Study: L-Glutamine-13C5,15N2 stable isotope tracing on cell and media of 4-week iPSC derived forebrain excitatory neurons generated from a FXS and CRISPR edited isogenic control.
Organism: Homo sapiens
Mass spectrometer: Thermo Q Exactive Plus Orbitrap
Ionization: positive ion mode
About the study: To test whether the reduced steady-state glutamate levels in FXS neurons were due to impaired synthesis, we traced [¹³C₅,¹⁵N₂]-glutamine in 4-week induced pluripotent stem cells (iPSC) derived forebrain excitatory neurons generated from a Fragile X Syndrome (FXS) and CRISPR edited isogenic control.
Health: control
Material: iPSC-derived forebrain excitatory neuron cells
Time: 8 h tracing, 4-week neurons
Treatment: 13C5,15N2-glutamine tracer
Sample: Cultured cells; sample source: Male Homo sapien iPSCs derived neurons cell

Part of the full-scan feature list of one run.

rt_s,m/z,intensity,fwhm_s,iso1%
735,379.106,6.5e4,14,-
735,237.164,6.3e4,59,-
735,300.645,5.8e4,75,-
735,108.045,5.4e4,46,-
735,166.123,4.5e4,14,-
736,216.123,3.3e5,36,-
736,277.157,1.2e5,17,-
736,313.122,1.0e5,22,-
736,371.106,6.4e4,16,-
736,150.078,4.6e4,16,-
736,164.070,4.5e4,22,-
736,191.093,4.4e4,14,-
738,252.157,5.3e5,29,-
738,295.124,3.9e5,19,-
738,295.150,2.1e5,17,-
738,150.066,6.1e4,43,-
738,187.144,5.3e4,36,-
738,140.021,5.1e4,77,-
738,235.180,5.1e4,11,-
739,167.118,1.0e5,39,-
739,75.064,4.2e4,11,-
739,112.089,3.7e4,19,-
741,97.085,5.8e4,140,-
741,167.154,3.8e4,13,-
742,133.076,6.4e4,39,-
742,308.218,5.7e4,47,-
742,191.139,4.4e4,16,-
742,297.960,4.3e4,30,-
744,251.146,4.5e5,30,-
744,251.149,4.4e5,22,-
744,289.116,2.2e5,23,-
745,329.137,6.5e4,26,-
745,184.133,5.6e4,14,-
745,326.280,5.1e4,17,-
747,131.086,2.1e5,148,-
747,297.041,1.1e5,22,-
747,286.310,5.5e4,27,-
747,135.117,5.4e4,14,-
748,209.075,3.8e5,33,-
748,472.269,3.1e5,30,27
